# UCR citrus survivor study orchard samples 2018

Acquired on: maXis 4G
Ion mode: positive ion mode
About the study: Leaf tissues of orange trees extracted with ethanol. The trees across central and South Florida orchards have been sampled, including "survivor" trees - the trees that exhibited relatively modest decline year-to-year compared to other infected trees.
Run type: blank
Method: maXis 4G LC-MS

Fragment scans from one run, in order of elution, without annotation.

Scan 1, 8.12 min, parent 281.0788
strong (>30%): 281.0801
medium (5-30%): 83.0197 99.0439 109.1023 115.0715 119.0856 127.0776 149.0214 152.8947 174.9951 204.8851 209.0837 218.0457 221.0340 224.9767 229.0851 233.0893 235.1656 243.0649 262.0030 266.2568 279.1798

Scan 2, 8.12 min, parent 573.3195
strong (>30%): 345.2415 349.1407
medium (5-30%): 81.0307 125.0585 135.1239 177.0667 186.0154 243.1681 244.1868 285.0399 293.1349 315.1990 331.0591 341.0656 346.2450 347.2480 350.1447 357.0493 379.0741 401.7533 459.0730 527.9888

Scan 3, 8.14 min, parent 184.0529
strong (>30%): 84.9617 85.0648 92.9589 97.9682 98.9775 114.0055 115.9622 124.0129 128.9504 133.0419 134.0218 137.0522 141.9513 143.9184 150.0485 152.0283 161.0322 170.0414
medium (5-30%): 116.9704 132.9675 143.9830 155.9823

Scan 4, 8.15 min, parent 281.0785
strong (>30%): 281.0801
medium (5-30%): 98.9848 115.0736 119.0858 121.0294 128.9697 139.1495 152.0283 167.1451 171.0743 188.0741 193.0821 213.0567 217.9962 233.0712 247.2425 253.2528 258.0798 265.9358 279.0703 279.1224 279.1864

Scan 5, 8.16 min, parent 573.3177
strong (>30%): 345.2387 349.1435
medium (5-30%): 81.0314 125.0569 153.0117 164.1580 172.0631 243.1743 251.0600 251.1254 278.0414 304.9915 313.1650 331.0496 336.0468 344.8876 346.2420 350.1390 351.0295 361.0578 420.1387 482.0392

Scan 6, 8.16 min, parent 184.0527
strong (>30%): 102.9715 106.9983 113.0078 116.0210 124.9923 134.0204 139.9862 143.9974 147.0798 152.0281 161.9665 169.0496 170.0417 173.0404 177.9561 179.0446 180.0481 182.0484
medium (5-30%): 112.9665 144.9644 160.0449 167.1034

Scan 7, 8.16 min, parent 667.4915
strong (>30%): 81.0330 243.1727 345.2404 349.1415
medium (5-30%): 80.9477 135.1153 143.0643 147.1161 163.1469 197.0311 262.9318 306.8856 327.1802 346.2462 360.9946 397.0931 397.1440 415.2886 420.1043 421.1306 426.1379 664.4434

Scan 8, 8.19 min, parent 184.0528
strong (>30%): 95.0861 97.9696 116.9712 152.0327 161.0371
medium (5-30%): 101.9539 124.9899 134.0231 139.0768 141.9572 144.9909 153.9571 154.0716 155.0809 159.9663 162.0035 162.0362 162.9946 163.9394

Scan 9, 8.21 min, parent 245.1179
strong (>30%): 131.0508 189.0531 245.1187
medium (5-30%): 124.0885 128.0683 159.0364 169.0651 171.0434 174.0676 190.0582 192.0643 210.0683 211.0760 212.1474 215.0737 216.0759 216.1088 219.0763 222.0900 243.1028 243.1739 243.2200

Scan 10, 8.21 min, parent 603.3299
strong (>30%): 345.2391 349.1422
medium (5-30%): 81.0302 132.0785 183.1057 206.9728 243.1746 279.1911 281.0758 282.9908 317.0294 341.1675 346.2408 347.2512 350.1433 386.1188
weak (<5%): 143.0742 230.0902 257.1351 285.1257 362.0947 594.6400

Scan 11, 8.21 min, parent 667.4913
strong (>30%): 243.1729 345.2390 349.1432
medium (5-30%): 81.0684 125.0592 188.9098 250.9650 281.0730 284.9884 310.1396 338.1031 343.1250 345.1971 346.2450 365.1173 366.1054 386.2704 388.0752 401.0910 413.6968 429.1301 484.8807

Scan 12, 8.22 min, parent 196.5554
strong (>30%): 134.0217 143.0264 152.0309 161.0373 170.0422
medium (5-30%): 84.9595 135.0464 136.0422 152.1567 154.1168 155.0319 155.0849 161.1798 162.0335 163.0314 165.0323 167.0833 171.0478 173.1171 179.0478 182.0098 193.0579

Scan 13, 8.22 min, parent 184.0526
strong (>30%): 159.9733 161.0348 170.0414 179.0464 182.0506
medium (5-30%): 98.9865 99.9477 101.9845 105.9977 110.9524 116.9737 118.9614 129.0222 134.0201 140.0007 141.9500 142.9964 152.0325 155.0219 157.0697 160.0435 171.0350

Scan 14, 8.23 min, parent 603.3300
strong (>30%): 345.2431 349.1409
medium (5-30%): 81.0319 107.0870 125.0600 154.0228 163.1444 183.0992 243.1723 244.1767 252.1269 261.1865 281.0854 346.2424 350.1561 360.1046 386.1031 429.9763
weak (<5%): 108.0885 278.9056 349.2245 394.1606

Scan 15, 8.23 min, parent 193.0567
strong (>30%): 102.9697 104.0625 120.0221 124.0363 127.0547 135.0440 140.9542 146.0659 152.0336 157.0636 161.1134 161.2008 167.0678 170.0427 178.9884 179.0488
medium (5-30%): 115.9991 128.0160 150.9344

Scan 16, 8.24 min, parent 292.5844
strong (>30%): 251.0684
medium (5-30%): 141.0124 172.0129 181.0630 199.1465 209.8858 219.0582 232.0970 240.1201 243.0668 252.0737 269.0765 270.0719 275.1928 281.0793 290.1867
weak (<5%): 91.0517 165.0043 188.0470 223.0954 228.0680 237.0979

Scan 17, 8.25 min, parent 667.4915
strong (>30%): 81.0316 345.2415 346.2435 664.4498
medium (5-30%): 111.0781 117.0662 201.0873 204.0158 243.1720 255.0588 285.1475 343.2228 349.1372 349.1566 366.0729 379.0671 382.9938 411.1070 425.9932 431.5072 465.7643 553.6126

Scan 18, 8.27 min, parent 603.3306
strong (>30%): 345.2397 349.1422
medium (5-30%): 81.0326 82.0335 95.0843 125.0574 126.0628 132.9591 203.1789 232.8474 243.1757 244.1745 265.0625 281.0809 292.1077 299.0847 346.2409 348.2483 350.1473 375.0587 429.2103 514.0581

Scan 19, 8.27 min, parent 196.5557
strong (>30%): 143.0257 152.0286 161.0358 170.0424
medium (5-30%): 89.9659 108.0114 115.0528 115.9587 120.0260 124.0373 131.0756 136.0459 155.0827 156.0649 157.0632 164.0383 176.0418 179.0465 182.0253 182.9979 184.0586 193.0545

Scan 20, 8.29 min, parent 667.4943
strong (>30%): 125.0598 243.1726 345.2433 349.1386
medium (5-30%): 81.0324 84.0893 135.1154 165.0522 215.0572 230.9525 244.1749 271.9796 324.1258 327.6505 343.2295 349.2084 350.1428 386.1076 411.7301 438.8795 461.0326 623.2850

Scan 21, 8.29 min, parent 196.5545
strong (>30%): 161.0374 170.0421
medium (5-30%): 83.9260 125.0177 132.0125 133.0689 134.0207 143.0257 151.0338 152.0318 155.0824 163.1048 164.0405 166.0717 167.0335 172.9809 173.0429 176.0484 179.0470 179.0755 182.0510 193.0593

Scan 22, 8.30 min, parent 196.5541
strong (>30%): 152.0309 161.0388 170.0429
medium (5-30%): 106.0232 118.9915 134.0217 142.0747 143.0256 150.0131 154.1320 156.9690 160.9745 168.0589 173.0475 174.9925 179.0476 181.0430 181.0675 183.0096 185.0540 189.0544 193.0483

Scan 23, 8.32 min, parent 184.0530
strong (>30%): 81.0451 100.9278 113.9625 114.9560 134.0250 139.9706 142.0257 143.0280 143.9546 152.0336 161.0132 161.0325 161.1016 162.0051 163.0123 169.1978 170.0419 172.0369 182.0521
medium (5-30%): 88.9344 97.9694 97.9929

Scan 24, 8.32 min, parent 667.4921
strong (>30%): 345.2374 346.2412 349.1440
medium (5-30%): 81.0320 125.0577 131.0020 147.1177 162.1359 163.0102 203.1864 243.1730 311.2670 343.2278 392.0604 397.9056 401.1121 411.1076 425.9863 447.1194 448.0556 664.4582 665.4498

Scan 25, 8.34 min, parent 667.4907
strong (>30%): 243.1752 345.2410 349.1436
medium (5-30%): 126.0630 183.1031 226.8742 237.9401 241.0827 259.0987 319.2324 340.1572 343.1766 346.2413 347.2497 356.0838 379.0457 386.1058 411.1243 435.1252 461.0256 503.6021 657.5407

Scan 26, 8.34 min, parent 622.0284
strong (>30%): 297.2470 622.0330
medium (5-30%): 113.0615 135.0486 153.0883 187.0766 229.0847 243.9395 251.0845 266.0726 267.9376 272.9510 274.1082 285.0188 290.9234 334.2466 352.2491 361.2050 398.0552 413.9796 477.9962 540.0148

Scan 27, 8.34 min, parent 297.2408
strong (>30%): 297.2405
medium (5-30%): 91.0524 133.0986 141.0717 177.0477 186.0148 211.0806 213.0618 214.8312 221.1877 227.0680 229.0888 231.1042 232.1088 238.1031 241.0850 264.0766 265.0519 266.0675 274.0528 275.0789 282.0816

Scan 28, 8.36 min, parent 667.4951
strong (>30%): 243.1746 345.2386 349.1394
medium (5-30%): 81.0317 140.0694 177.0586 217.0729 243.0078 246.9995 251.1270 306.9989 339.1493 343.1901 346.2530 350.1487 379.2085 383.0529 401.1163 421.1306 437.1901 447.1357 451.5416

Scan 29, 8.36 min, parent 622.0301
strong (>30%): 622.0293
medium (5-30%): 143.0549 157.0131 159.0406 180.8616 227.9258 271.0640 288.8844 288.9539 295.1139 297.2245 310.9423 334.8170 351.9608 361.2729 375.9561 393.0954 455.9904 463.2334 478.0004 527.2715 602.4787

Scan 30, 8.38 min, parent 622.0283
strong (>30%): 622.0246
medium (5-30%): 104.9957 193.0854 227.9246 247.9393 272.9391 273.0696 287.9420 296.0858 296.1714 309.9469 311.9411 334.2416 346.0656 367.2629 376.0410 386.1041 394.2979 401.1197 440.8283 528.7653 540.0052
